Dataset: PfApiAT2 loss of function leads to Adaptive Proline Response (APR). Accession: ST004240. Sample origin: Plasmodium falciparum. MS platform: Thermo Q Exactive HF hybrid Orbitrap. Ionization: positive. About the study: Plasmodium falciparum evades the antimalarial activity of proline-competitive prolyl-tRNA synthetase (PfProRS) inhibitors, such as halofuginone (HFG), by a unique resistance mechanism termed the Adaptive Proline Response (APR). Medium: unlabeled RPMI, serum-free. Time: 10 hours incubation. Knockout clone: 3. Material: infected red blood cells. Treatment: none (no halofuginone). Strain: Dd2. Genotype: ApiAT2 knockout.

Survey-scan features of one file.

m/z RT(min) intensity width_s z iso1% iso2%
204.123 8.81 8.7e7 4 1 10 1
74.096 8.81 2.7e7 1 1 0 -
74.096 8.82 2.8e7 1 - - -
74.096 8.83 2.8e7 1 - - -
74.096 8.85 2.9e7 1 - - -
74.096 8.86 2.9e7 2 1 0 -
158.027 8.88 6.4e6 23 - - -
230.113 8.89 1.2e7 4 1 14 1
146.117 8.91 3.4e7 4 1 8 -
84.960 8.95 3.3e6 5 - - -
84.960 8.99 3.4e6 5 1 2 -
162.112 8.99 9.5e7 5 1 7 1
74.096 9.00 3.0e7 4 - - -
125.986 9.00 9.8e6 15 1 4 1
167.013 9.00 6.0e6 11 1 6 -
188.128 9.00 3.4e6 4 - - -
74.096 9.02 2.8e7 1 - - -
74.096 9.05 2.7e7 3 - - -
74.096 9.08 2.7e7 1 - - -
131.118 9.09 2.8e7 5 1 0 -
74.096 9.09 2.6e7 1 - - -
118.086 9.13 1.4e8 5 1 0 -
119.090 9.13 7.4e6 5 - - -
74.096 9.17 2.7e7 2 - - -
74.096 9.22 2.6e7 1 1 5 -
130.159 9.22 6.3e6 62 1 9 -
74.096 9.25 2.6e7 4 - - -
175.119 9.30 1.0e8 2 - - -
158.027 9.30 6.5e6 8 - - -
158.027 9.32 6.2e6 3 - - -
175.119 9.32 1.5e8 4 1 7 -
118.086 9.33 3.5e6 5 - - -
123.056 9.34 3.4e6 1 - - -
156.077 9.35 5.2e6 2 - - -
74.096 9.36 2.6e7 6 - - -
664.115 9.36 3.7e6 7 - - -
158.027 9.36 6.3e6 5 - - -
123.056 9.38 4.6e6 3 - - -
74.096 9.39 2.5e7 1 - - -
144.102 9.41 3.0e7 4 1 0 1
123.056 9.41 4.9e6 3 1 7 -
118.086 9.41 3.5e6 10 - - -
74.096 9.41 2.7e7 2 1 4 -
116.071 9.42 4.1e6 8 - - -
74.096 9.43 2.4e7 2 1 4 -
156.077 9.43 3.2e7 4 1 7 1
110.071 9.43 3.3e6 5 1 5 -
72.081 9.45 6.4e6 1 - - -
156.077 9.45 2.7e7 3 - - -
74.096 9.45 2.4e7 1 1 0 -
74.096 9.46 2.4e7 2 1 0 -
89.107 9.47 3.6e6 2 - - -
158.027 9.48 6.3e6 1 - - -
72.081 9.49 1.8e7 2 - - -
74.096 9.50 2.6e7 5 - - -
86.096 9.50 3.5e6 3 1 5 -
72.081 9.51 3.0e7 3 - - -
89.107 9.51 1.1e7 3 - - -
72.081 9.51 3.5e7 1 - - -
175.119 9.51 7.4e6 5 - - -
158.027 9.51 6.8e6 9 - - -
130.159 9.51 5.0e6 5 - - -
72.081 9.53 5.1e7 2 1 6 -
156.077 9.53 1.8e7 2 - - -
89.107 9.54 1.7e7 5 1 4 -
189.134 9.54 4.1e6 4 1 6 -
123.056 9.54 3.8e6 3 - - -
72.081 9.54 6.4e7 2 1 4 -
147.112 9.55 4.3e7 4 1 0 -
130.086 9.55 2.1e7 4 1 6 1
72.081 9.57 4.4e7 1 1 0 -
309.165 9.57 7.3e6 6 1 12 2
384.187 9.59 5.4e6 8 1 17 -
72.081 9.60 2.8e7 3 - - -
89.107 9.61 7.8e6 3 - - -
213.098 9.62 2.4e7 5 1 9 1
130.159 9.62 5.3e6 2 - - -
74.096 9.64 2.6e7 3 - - -
74.096 9.65 2.3e7 2 - - -
229.154 9.66 4.3e6 5 - - -
72.081 9.66 1.2e7 3 - - -
72.081 9.70 8.2e6 1 - - -
158.027 9.70 6.5e6 4 - - -
72.081 9.72 7.1e6 3 - - -
158.027 9.72 6.6e6 2 - - -
74.096 9.73 2.4e7 2 1 4 -
158.027 9.75 5.8e6 2 - - -
74.096 9.76 2.8e7 3 1 0 -
130.159 9.76 6.7e6 9 - - -
72.081 9.78 5.2e6 3 - - -
74.096 9.78 2.5e7 1 1 0 -
74.096 9.79 2.6e7 1 - - -
72.081 9.80 3.6e6 2 - - -
158.027 9.82 6.2e6 5 - - -
234.181 9.82 1.1e7 5 1 10 1
74.096 9.83 2.5e7 1 1 4 -
74.096 9.85 2.6e7 2 - - -
122.072 9.87 2.0e7 5 - - -
265.111 9.88 6.3e7 5 - - -
158.027 9.88 7.2e6 5 - - -
266.115 9.89 7.8e6 6 - - -
144.047 9.89 6.5e6 5 - - -
74.096 9.91 2.4e7 3 - - -
188.175 9.95 3.8e7 7 1 9 -
74.096 9.95 2.4e7 2 1 5 -
203.150 9.95 8.9e6 5 1 9 -
74.096 9.99 2.7e7 6 - - -
158.027 10.05 6.6e6 9 - - -
74.096 10.15 2.6e7 4 - - -
74.096 10.19 2.5e7 2 - - -
158.027 10.20 6.5e6 15 - - -
74.096 10.22 2.4e7 2 - - -
74.096 10.26 2.5e7 3 1 0 -
244.165 10.28 1.2e7 4 1 11 1
74.096 10.30 2.4e7 2 - - -
74.096 10.31 2.2e7 1 - - -
74.096 10.33 2.6e7 2 - - -
146.165 10.33 3.6e6 19 - - -
158.027 10.34 6.5e6 1 - - -
158.027 10.36 6.7e6 1 - - -
74.096 10.37 2.5e7 1 - - -
158.027 10.37 7.1e6 20 - - -
74.096 10.38 2.4e7 1 - - -
74.096 10.42 2.3e7 1 - - -
74.096 10.44 2.6e7 2 1 0 -
74.096 10.45 2.4e7 1 - - -
146.165 10.46 4.1e6 9 - - -
130.159 10.47 7.1e6 60 1 9 -
146.165 10.50 4.0e6 2 - - -
74.096 10.51 2.7e7 5 - - -
74.096 10.57 2.6e7 4 1 0 -
146.165 10.59 4.8e7 2 1 9 -
258.110 10.60 4.3e7 5 - - -
74.096 10.61 2.2e7 1 - - -
74.096 10.62 2.4e7 2 1 0 -
259.113 10.63 3.5e6 5 1 16 -
74.096 10.64 2.4e7 7 1 0 -
146.165 10.64 2.1e8 2 - - -
72.081 10.66 7.6e6 2 - - -
112.112 10.68 8.0e6 2 - - -
72.081 10.68 9.0e6 4 - - -
146.165 10.69 3.9e8 4 1 8 -
129.139 10.69 3.7e7 10 1 0 -
112.112 10.69 9.6e6 2 1 8 -
147.162 10.69 4.3e6 13 1 8 -
72.081 10.73 7.6e6 2 - - -
74.096 10.74 2.0e7 1 - - -
158.027 10.76 7.2e6 4 - - -
112.112 10.78 6.2e6 3 - - -
72.081 10.80 6.1e6 3 1 4 -
130.159 10.80 5.6e6 2 - - -
74.096 10.81 2.3e7 2 - - -
158.027 10.81 6.8e6 1 - - -
129.139 10.83 2.0e7 2 - - -
158.027 10.84 6.4e6 1 - - -
130.159 10.84 5.5e6 3 - - -
129.139 10.86 1.9e7 3 - - -
74.096 10.86 2.3e7 3 - - -
112.112 10.88 4.0e6 1 - - -
112.112 10.90 4.5e6 1 - - -
146.165 10.90 2.0e8 9 - - -
129.139 10.91 1.5e7 9 - - -
74.096 10.92 2.2e7 2 - - -
158.027 10.93 6.7e6 6 - - -
74.096 10.95 2.3e7 2 - - -
72.081 10.96 3.5e6 2 - - -
74.096 10.96 2.4e7 1 - - -
158.027 10.96 6.8e6 3 - - -
130.159 10.98 6.4e6 4 - - -
74.096 11.01 2.5e7 2 1 5 -
158.027 11.01 6.6e6 2 - - -
130.159 11.02 7.2e6 3 1 1 -
246.181 11.02 4.1e6 4 - - -
112.112 11.02 3.6e6 4 - - -
147.168 11.03 8.9e6 1 - - -
74.096 11.16 2.1e7 5 - - -
147.168 11.18 6.6e6 8 - - -
158.027 11.20 7.4e6 11 - - -
242.641 11.21 5.8e6 6 1 5 -
206.055 11.21 9.9e6 14 - - -
184.073 11.23 2.4e8 15 1 5 1
367.139 11.23 7.2e6 10 1 11 -
74.096 11.29 1.8e7 2 - - -
74.096 11.32 1.9e7 1 - - -
129.139 11.40 6.3e6 3 - - -
130.159 11.40 5.2e6 1 - - -
158.027 11.42 7.4e6 5 - - -
189.159 11.44 4.4e7 5 1 10 -
74.096 11.48 2.2e7 3 - - -
129.139 11.48 6.6e6 2 - - -
129.139 11.50 6.4e6 2 - - -
129.139 11.52 6.6e6 3 - - -
74.096 11.54 2.3e7 1 - - -
158.027 11.57 7.8e6 6 - - -
129.139 11.58 6.4e6 3 - - -
74.096 11.59 2.2e7 2 1 0 -
158.027 11.60 7.0e6 1 - - -
158.027 11.61 7.2e6 5 - - -
74.096 11.63 2.3e7 1 1 4 -
129.139 11.65 6.5e6 4 - - -
179.630 11.66 4.3e6 6 - - -
179.128 11.68 2.3e7 6 - - -
357.249 11.68 1.5e7 6 1 16 2
74.096 11.69 2.3e7 1 - - -
158.027 11.70 7.5e6 6 - - -
74.096 11.72 2.3e7 3 - - -
129.139 11.73 6.0e6 11 - - -
74.096 11.75 2.0e7 1 - - -
74.096 11.76 2.4e7 2 1 0 -
74.096 11.79 2.3e7 1 - - -
146.165 11.79 5.9e7 2 - - -
158.027 11.80 6.7e6 2 - - -
74.096 11.83 2.4e7 3 - - -
147.168 11.83 4.5e6 7 - - -
74.096 11.87 2.4e7 3 1 5 -
130.159 11.89 6.7e6 26 - - -
158.027 11.89 7.3e6 7 - - -
74.096 11.90 2.3e7 2 - - -
147.168 11.93 3.9e6 1 - - -
185.128 11.94 5.4e6 7 2 18 -
74.096 11.94 2.3e7 3 - - -
129.139 11.99 5.4e6 9 - - -
74.096 12.00 2.2e7 2 - - -
74.096 12.03 2.1e7 1 - - -
74.096 12.04 2.2e7 2 - - -
147.168 12.05 3.8e6 1 - - -
74.096 12.10 2.2e7 3 - - -
74.096 12.14 2.3e7 1 - - -
147.168 12.14 4.4e6 32 - - -
74.096 12.16 2.3e7 2 - - -
74.096 12.19 2.2e7 3 - - -
186.221 12.21 9.2e7 324 1 13 -
129.139 12.21 5.7e6 13 - - -
74.096 12.24 2.0e7 1 - - -
74.096 12.26 2.3e7 2 - - -
74.096 12.29 2.3e7 3 - - -
74.096 12.31 2.2e7 1 1 0 -
74.096 12.35 2.1e7 1 - - -
129.139 12.37 5.0e6 16 - - -
74.096 12.42 2.1e7 1 - - -
74.096 12.43 2.3e7 3 - - -
74.096 12.48 2.2e7 3 1 0 -
74.096 12.51 2.2e7 2 - - -
129.139 12.52 4.0e6 5 - - -
74.096 12.53 2.2e7 1 - - -
158.027 12.57 7.8e6 39 - - -
74.096 12.63 2.4e7 4 1 0 -
129.139 12.63 4.6e6 5 - - -
74.096 12.65 2.1e7 1 - - -
158.027 12.65 7.4e6 7 - - -
129.139 12.68 4.0e6 9 - - -
74.096 12.73 2.1e7 2 - - -
74.096 12.78 2.0e7 1 - - -
74.096 12.80 2.0e7 2 - - -
74.096 12.81 2.1e7 2 - - -
74.096 12.85 2.0e7 1 - - -
74.096 12.88 2.2e7 3 - - -
74.096 12.90 1.9e7 1 - - -
158.027 12.92 7.2e6 3 - - -
74.096 12.94 2.1e7 1 1 4 -
129.139 12.96 3.6e6 29 - - -
74.096 12.97 2.0e7 3 - - -
158.027 12.98 7.7e6 12 - - -
74.096 13.01 2.1e7 1 - - -
74.096 13.05 2.1e7 4 - - -
74.096 13.08 2.1e7 1 - - -
74.096 13.10 2.1e7 2 1 0 -
74.096 13.14 2.1e7 3 - - -
74.096 13.21 2.1e7 4 - - -
158.027 13.23 7.4e6 9 - - -
74.096 13.25 2.0e7 1 1 5 -
74.096 13.26 2.1e7 1 - - -
74.096 13.29 2.1e7 1 - - -
146.165 13.31 3.5e7 13 - - -
130.159 13.31 8.0e6 109 1 8 -
158.027 13.35 7.4e6 1 - - -
74.096 13.36 2.1e7 3 - - -
158.027 13.37 6.8e6 2 - - -
74.096 13.39 2.0e7 2 - - -
146.165 13.40 3.1e7 16 - - -
74.096 13.42 2.0e7 1 - - -
74.096 13.51 2.0e7 2 - - -
214.089 13.55 5.7e7 511 1 11 -
74.096 13.55 2.0e7 1 - - -
158.027 13.55 7.7e6 16 - - -
74.096 13.57 1.8e7 1 - - -
74.096 13.58 2.1e7 1 - - -
74.096 13.60 1.9e7 1 - - -
158.027 13.67 7.1e6 2 - - -
74.096 13.68 2.0e7 2 - - -
74.096 13.70 2.0e7 5 - - -
158.027 13.71 7.1e6 5 - - -
158.027 13.79 7.0e6 15 - - -
74.096 13.81 1.5e7 1 - - -
146.165 13.88 4.2e6 2 - - -
757.248 14.04 3.4e6 11 - - -
158.027 14.09 5.4e6 5 - - -
158.027 14.13 5.8e6 6 - - -
74.096 14.28 7.6e6 8 - - -
74.096 14.33 8.3e6 3 - - -
158.027 14.35 6.4e6 11 - - -
74.096 14.44 9.0e6 1 - - -
74.096 14.55 1.1e7 9 - - -
74.096 14.63 1.1e7 2 - - -
74.096 14.66 1.2e7 2 1 5 -
74.096 14.68 1.1e7 1 - - -
158.027 14.72 6.8e6 23 - - -
74.096 14.73 1.3e7 1 - - -
74.096 14.76 1.5e7 1 1 5 -
74.096 14.84 1.5e7 3 - - -
158.027 14.93 6.9e6 3 - - -
158.027 14.96 6.3e6 2 - - -
74.096 15.00 1.7e7 3 - - -
74.096 15.02 1.7e7 1 - - -
74.096 15.08 1.6e7 1 - - -
74.096 15.09 1.7e7 1 - - -
158.027 15.10 7.2e6 33 - - -
74.096 15.17 1.8e7 1 - - -
74.096 15.21 1.8e7 3 - - -
74.096 15.23 1.9e7 3 1 4 -
74.096 15.31 1.7e7 1 - - -
74.096 15.35 1.9e7 3 1 0 -
74.096 15.40 1.8e7 1 - - -
74.096 15.40 1.9e7 1 - - -
74.096 15.43 1.9e7 4 - - -
146.165 15.47 1.6e7 72 - - -
74.096 15.48 2.1e7 1 - - -
74.096 15.51 1.8e7 1 - - -
74.096 15.57 1.8e7 2 - - -
74.096 15.61 1.9e7 5 - - -
74.096 15.63 1.9e7 1 - - -
158.027 15.65 7.1e6 21 - - -
74.096 15.66 1.9e7 2 - - -
74.096 15.70 1.9e7 2 - - -
74.096 15.76 1.9e7 3 1 0 -
74.096 15.77 1.9e7 1 - - -
74.096 15.82 1.8e7 1 - - -
74.096 15.83 1.9e7 2 - - -
74.096 15.85 1.8e7 1 1 0 -
74.096 15.89 1.9e7 1 1 0 -
74.096 15.91 1.9e7 2 - - -
74.096 15.93 1.9e7 3 - - -
186.221 15.93 8.1e7 83 1 13 -
130.159 15.93 7.4e6 47 - - -
158.027 15.96 7.1e6 8 - - -
